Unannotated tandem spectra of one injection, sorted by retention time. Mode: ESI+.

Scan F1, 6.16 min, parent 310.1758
{130.0500(999)|84.0443(716)|91.0542(403)|85.0285(116)|265.1161(86)|147.0768(75)|136.0769(72)|129.0654(60)|298.9285(58)|83.0606(56)|52.0299(45)}

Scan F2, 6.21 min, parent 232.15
{85.0286(999)|232.1532(398)|173.0814(140)|60.0809(72)|122.0600(67)}

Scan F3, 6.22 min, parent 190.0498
{162.0546(999)|190.0508(429)|116.0496(305)|89.0385(184)|134.0594(34)|149.0228(32)}

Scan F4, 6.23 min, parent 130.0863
{112.0758(999)|84.0810(537)|130.0868(487)|58.0656(192)|67.0544(89)|94.0649(68)|73.0282(66)|95.0486(39)|113.0589(20)}

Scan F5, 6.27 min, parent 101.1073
{72.0810(999)|59.0606(333)|55.0547(320)|58.0655(169)|101.1068(90)|57.0578(59)|56.0498(51)|84.0806(46)|60.0447(32)}

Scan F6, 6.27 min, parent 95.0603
{53.9978(999)|54.0342(827)|95.0600(584)|68.0496(112)}

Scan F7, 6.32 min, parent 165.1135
{107.0602(999)|124.0866(779)|148.0860(567)|66.0339(386)|165.1149(292)|83.0606(119)|137.1644(91)|59.0493(87)|70.0805(63)}

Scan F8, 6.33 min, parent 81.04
{54.0343(999)|53.9977(443)|75.0492(25)}

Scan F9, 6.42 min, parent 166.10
{124.0865(999)|166.0972(217)|133.0522(167)|125.0704(57)|83.0606(46)|106.0473(37)|98.0941(35)|73.0169(32)}

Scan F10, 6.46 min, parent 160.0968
{100.0754(999)|160.0962(153)|142.0864(107)|56.0497(91)|101.0597(73)|98.0960(42)|98.0600(28)|86.0603(25)|55.0546(23)|125.0956(22)|59.0493(20)}

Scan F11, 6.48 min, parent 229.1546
{229.1572(999)|70.0649(688)|142.0864(327)|58.0654(101)|216.9106(54)|96.0808(49)|60.0809(46)}

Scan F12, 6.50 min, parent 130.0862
{112.0755(999)|84.0809(533)|130.0865(430)|58.0655(155)|73.0282(74)|67.0543(57)|94.0648(52)|95.0494(24)}

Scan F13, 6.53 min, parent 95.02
{53.9977(999)|54.0342(919)|68.0496(109)|67.0293(25)}

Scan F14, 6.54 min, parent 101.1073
{72.0810(999)|59.0606(366)|55.0547(310)|58.0655(175)|101.1077(75)|57.0578(60)|84.0811(60)|56.0497(46)|60.0447(31)}

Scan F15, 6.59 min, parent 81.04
{54.0342(999)|53.9977(380)}

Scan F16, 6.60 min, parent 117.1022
{74.0965(999)|72.0445(831)|100.0754(733)|117.1026(342)|59.0493(39)}

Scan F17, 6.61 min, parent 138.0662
{94.0648(999)|110.0596(662)|96.0442(193)|72.0137(138)}

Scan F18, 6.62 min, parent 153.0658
{153.0649(999)|92.0497(220)|126.0554(199)|110.0597(152)|108.0443(88)|96.0443(64)|80.0494(57)|53.0389(51)|136.0392(38)|122.0242(31)|84.0444(20)|95.0125(20)|67.0419(16)|78.0337(14)|135.0558(10)|70.0293(10)|65.0386(9)|65.9841(8)}

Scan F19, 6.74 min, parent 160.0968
{100.0753(999)|160.0966(110)|101.0606(61)|56.0497(38)|142.0864(36)|55.0546(36)|98.0968(30)|59.0493(28)|98.0600(26)|96.0808(26)|60.0809(25)|82.0644(20)}

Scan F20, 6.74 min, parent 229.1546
{229.1568(999)|70.0649(713)|142.0866(238)|58.0654(102)|96.0808(46)|114.0551(33)|55.0178(22)|60.0809(20)}

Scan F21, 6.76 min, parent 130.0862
{112.0755(999)|84.0809(415)|130.0865(411)|58.0655(165)|121.9666(129)|73.0282(79)|94.0648(70)|123.9647(69)|67.0543(37)|95.0494(28)|114.0667(26)|88.0760(21)}

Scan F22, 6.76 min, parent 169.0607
{123.0558(999)|125.0703(263)|97.0764(258)|169.0591(229)|95.0600(202)|96.0684(163)|54.0342(75)|81.0445(67)|84.0444(61)|105.0363(55)|68.0496(43)|100.0753(34)|96.0442(29)|141.0653(26)|89.0419(24)}

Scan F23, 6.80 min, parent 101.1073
{72.0810(999)|59.0606(313)|55.0547(305)|58.0655(169)|101.1079(79)|57.0577(56)|84.0809(44)|56.0499(43)|60.0447(31)}

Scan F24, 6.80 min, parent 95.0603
{54.0343(999)|53.9977(946)|95.0600(297)|68.0496(81)}

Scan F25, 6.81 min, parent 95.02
{53.9977(999)|54.0342(866)|68.0496(36)|67.0288(24)}

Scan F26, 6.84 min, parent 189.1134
{107.0604(999)|189.1128(794)|148.0869(561)|66.0340(414)|106.9050(116)|64.9273(39)|62.9819(38)|123.9648(35)|109.9787(30)|56.0581(26)|123.0405(26)|158.0851(26)}

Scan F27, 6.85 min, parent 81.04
{54.0342(999)|53.9977(331)}

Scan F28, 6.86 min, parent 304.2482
{111.1163(999)|69.0700(716)|199.1686(128)|55.0547(104)|53.0028(61)|83.0858(22)}

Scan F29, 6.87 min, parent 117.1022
{74.0964(999)|72.0444(606)|100.0753(563)|117.1022(225)}

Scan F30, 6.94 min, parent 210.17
{59.0494(999)|117.0905(251)|168.0761(250)|193.1450(145)|150.0653(116)|169.0601(104)|123.0560(90)|128.9528(54)|57.0336(33)|154.1556(24)|71.0463(24)|139.1232(24)|145.9364(23)|92.9509(23)|72.0804(22)|72.8875(22)|81.0446(20)}

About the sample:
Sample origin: Homo sapiens
Instrument: Q Exactive
Preparation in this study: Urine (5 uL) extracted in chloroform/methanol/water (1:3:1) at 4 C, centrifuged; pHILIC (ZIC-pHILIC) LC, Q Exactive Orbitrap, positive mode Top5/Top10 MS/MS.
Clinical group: resistant hypertension patients
Smoking: ExSmoker
Extract: chloroform/methanol/water (1:3:1)
Material: urine
Method: pHILIC, Q Exactive, positive mode MS/MS
Title: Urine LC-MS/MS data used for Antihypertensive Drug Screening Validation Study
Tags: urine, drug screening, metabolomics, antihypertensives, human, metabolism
